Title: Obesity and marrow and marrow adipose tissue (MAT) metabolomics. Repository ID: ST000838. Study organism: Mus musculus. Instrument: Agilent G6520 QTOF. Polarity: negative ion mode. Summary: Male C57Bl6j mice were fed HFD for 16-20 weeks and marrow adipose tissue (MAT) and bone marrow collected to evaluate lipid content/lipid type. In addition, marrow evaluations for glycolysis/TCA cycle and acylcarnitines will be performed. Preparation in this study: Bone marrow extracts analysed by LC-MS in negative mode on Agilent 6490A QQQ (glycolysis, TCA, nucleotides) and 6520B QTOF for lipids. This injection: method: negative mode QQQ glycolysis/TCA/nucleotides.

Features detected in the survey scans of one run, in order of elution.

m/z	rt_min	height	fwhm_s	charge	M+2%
473.351	2.92	3.8e3	11	1	35
283.118	2.92	3.6e3	9	-	-
481.293	2.92	3.4e3	7	1	-
877.551	2.92	2.3e3	13	1	-
293.078	2.92	2.3e3	14	-	-
750.551	2.92	2.2e3	14	-	-
361.233	2.92	2.0e3	4	-	-
583.473	2.92	1.8e3	8	-	-
451.204	2.92	1.6e3	7	-	-
107.036	2.92	1.4e3	8	-	-
561.492	2.92	1.1e3	6	-	-
375.234	2.94	4.3e3	10	-	-
611.236	2.94	2.3e3	8	-	-
265.056	2.94	2.3e3	9	-	-
245.022	2.94	2.1e3	8	-	-
293.072	2.94	2.1e3	15	-	-
536.340	2.94	1.7e3	9	-	-
259.246	2.94	1.6e3	12	-	-
372.312	2.94	1.6e3	12	-	-
581.446	2.94	1.3e3	8	-	-
385.215	2.94	1.2e3	12	-	-
722.520	2.94	1.1e3	15	-	-
794.542	2.94	1.0e3	5	-	-
133.067	2.96	1.7e3	5	-	-
491.313	2.96	1.2e3	13	-	-
735.315	2.96	1.2e3	5	-	-
547.176	2.96	1.2e3	9	-	-
624.268	2.97	2.7e3	10	1	-
451.299	2.97	2.5e3	7	-	-
737.340	2.97	1.9e3	6	-	-
613.248	2.97	1.7e3	8	-	-
759.331	2.97	1.4e3	5	-	-
792.539	2.97	1.2e3	12	-	-
452.286	2.97	1.1e3	10	-	-
416.337	2.97	1.1e3	7	-	-
739.358	2.97	1.0e3	7	-	-
239.041	2.99	3.1e3	9	-	-
626.281	2.99	2.7e3	10	-	-
441.097	2.99	1.9e3	10	-	-
441.306	2.99	1.8e3	11	-	-
528.274	2.99	1.7e3	12	-	-
497.299	2.99	1.4e3	13	-	-
766.547	2.99	1.4e3	15	-	-
533.459	2.99	1.1e3	4	-	-
417.292	3.01	3.6e3	11	-	-
251.042	3.01	2.8e3	12	-	-
411.333	3.01	2.4e3	10	-	-
453.224	3.01	2.3e3	12	-	-
512.332	3.01	1.9e3	15	-	-
365.147	3.01	1.8e3	4	-	-
325.215	3.01	1.6e3	7	-	-
471.328	3.01	1.1e3	9	-	-
57.036	3.01	1.1e3	9	-	-
207.141	3.02	3.3e3	13	-	-
222.941	3.02	2.5e3	5	-	-
443.104	3.02	1.8e3	10	-	-
266.224	3.02	1.6e3	7	-	-
212.005	3.02	1.4e3	7	-	-
737.540	3.02	1.1e3	10	-	-
220.945	3.04	3.6e3	7	-	-
477.310	3.04	2.8e3	11	1	-
381.219	3.04	1.9e3	11	-	-
114.031	3.04	1.8e3	56	-	-
328.120	3.04	1.5e3	41	-	-
325.273	3.04	1.3e3	6	-	-
149.051	3.04	1.2e3	5	-	-
128.071	3.05	2.9e3	65	-	-
455.376	3.05	2.2e3	14	-	-
225.026	3.05	1.8e3	15	-	-
236.098	3.05	1.5e3	8	-	-
88.042	3.05	1.5e3	36	-	-
391.275	3.05	1.5e3	7	-	-
453.361	3.05	1.4e3	10	-	-
532.299	3.05	1.2e3	10	-	-
323.258	3.07	3.4e3	12	-	-
294.219	3.07	2.5e3	9	-	-
261.027	3.07	2.1e3	9	-	-
247.173	3.07	1.9e3	11	-	-
244.970	3.07	1.6e3	4	-	-
447.139	3.07	1.6e3	8	-	-
531.298	3.07	1.6e3	10	-	-
244.071	3.07	1.5e3	32	-	-
556.322	3.07	1.3e3	6	-	-
407.277	3.09	2.1e3	10	-	-
323.195	3.09	1.9e3	11	-	-
266.891	3.09	1.9e3	6	-	-
171.009	3.09	1.2e3	12	-	-
558.332	3.09	1.1e3	10	-	-
554.339	3.09	1.1e3	6	-	-
444.114	3.10	2.2e3	8	-	-
443.216	3.10	1.6e3	9	-	-
397.009	3.10	1.5e3	7	-	-
310.841	3.12	1.8e3	5	-	-
554.331	3.12	1.2e3	11	-	-
308.844	3.14	1.1e3	5	-	-
551.363	3.15	4.6e3	10	1	-
223.010	3.15	2.7e3	9	-	-
501.305	3.15	1.7e3	11	-	-
500.297	3.17	2.8e3	14	-	-
353.080	3.17	2.8e3	19	-	-
401.223	3.17	2.2e3	12	-	-
338.109	3.17	1.7e3	19	-	-
77.041	3.19	2.1e3	14	-	-
231.141	3.19	1.9e3	13	-	-
300.264	3.19	1.8e3	14	-	-
489.238	3.19	1.5e3	11	-	-
635.248	3.19	1.3e3	15	-	-
465.295	3.20	3.7e3	16	1	-
129.130	3.20	1.6e3	13	-	-
293.012	3.20	1.6e3	9	-	-
619.267	3.20	1.3e3	16	-	-
486.306	3.20	1.3e3	46	-	-
359.152	3.22	4.6e3	21	1	-
230.016	3.22	3.9e3	10	-	-
123.046	3.22	1.8e3	12	-	-
211.172	3.24	4.4e3	16	-	-
226.021	3.24	1.4e3	5	-	-
475.296	3.25	4.3e3	18	1	-
122.035	3.25	2.7e3	15	-	-
235.163	3.25	1.6e3	15	-	-
411.190	3.27	4.0e3	22	-	-
239.170	3.27	2.9e3	13	-	-
204.008	3.27	2.7e3	10	-	-
447.304	3.27	1.3e3	8	-	-
489.248	3.27	1.2e3	11	-	-
411.292	3.29	1.4e3	13	-	-
219.037	3.30	2.7e3	8	-	-
317.139	3.30	1.9e3	17	-	-
515.303	3.30	1.6e3	26	-	-
295.067	3.30	1.4e3	7	-	-
201.175	3.30	1.4e3	7	-	-
350.203	3.30	1.0e3	13	-	-
363.255	3.34	2.0e3	18	-	-
181.072	3.35	2.4e3	71	-	-
221.155	3.35	2.1e3	19	-	-
168.994	3.35	1.4e3	37	-	-
642.366	3.35	1.3e3	17	-	-
198.160	3.37	2.9e3	19	-	-
416.219	3.37	2.5e3	21	-	-
204.950	3.37	2.0e3	4	-	-
157.039	3.37	1.9e3	38	-	-
395.211	3.37	1.2e3	9	-	-
304.240	3.37	1.1e3	7	-	-
309.203	3.39	2.5e3	14	-	-
131.037	3.39	2.0e3	75	-	-
379.248	3.39	1.6e3	17	-	-
153.030	3.39	1.6e3	7	-	-
206.946	3.39	1.5e3	6	-	-
283.419	3.39	1.0e3	10	-	-
377.235	3.40	3.7e3	52	-	-
411.199	3.40	3.4e3	11	-	-
431.320	3.40	3.0e3	21	1	-
429.201	3.40	1.5e3	15	-	-
317.132	3.40	1.5e3	11	-	-
395.205	3.40	1.2e3	8	-	-
101.026	3.42	3.8e3	33	-	-
71.015	3.42	2.0e3	58	-	-
209.119	3.42	1.7e3	27	-	-
219.139	3.42	1.1e3	19	-	-
640.353	3.42	1.0e3	13	-	-
378.104	3.44	3.8e3	17	-	-
185.153	3.44	3.4e3	15	-	-
398.226	3.44	1.8e3	6	-	-
57.036	3.44	1.3e3	21	-	-
313.238	3.45	3.5e3	25	-	-
547.176	3.45	1.5e3	19	-	-
115.054	3.45	1.5e3	7	-	-
283.033	3.45	1.2e3	11	-	-
388.188	3.45	1.2e3	9	-	-
647.327	3.45	1.1e3	18	-	-
219.039	3.47	3.6e3	20	-	-
269.236	3.47	1.7e3	12	-	-
489.344	3.47	1.2e3	12	-	-
321.240	3.47	1.1e3	9	-	-
487.328	3.49	4.2e3	23	-	-
119.037	3.49	4.2e3	34	-	-
327.222	3.49	2.1e3	15	-	-
505.272	3.49	1.6e3	16	-	-
180.101	3.49	1.4e3	9	-	-
378.239	3.49	1.2e3	30	-	-
197.029	3.49	1.1e3	8	-	-
206.980	3.49	1.1e3	5	-	-
180.103	3.50	1.8e3	21	-	-
391.217	3.50	1.7e3	11	-	-
395.211	3.50	1.2e3	11	-	-
365.197	3.50	1.1e3	9	-	-
412.204	3.50	1.1e3	11	-	-
213.152	3.52	4.2e3	25	-	-
379.096	3.52	2.0e3	17	-	-
161.989	3.52	2.0e3	16	-	-
319.012	3.52	1.2e3	17	-	-
175.111	3.52	1.0e3	10	-	-
197.076	3.52	1.0e3	12	-	-
657.284	3.54	1.9e3	24	1	-
643.300	3.54	1.8e3	12	-	-
645.311	3.54	1.6e3	22	-	-
638.338	3.54	1.3e3	27	-	-
162.137	3.54	1.3e3	15	-	-
307.120	3.54	1.2e3	5	-	-
788.550	3.55	2.5e3	15	1	-
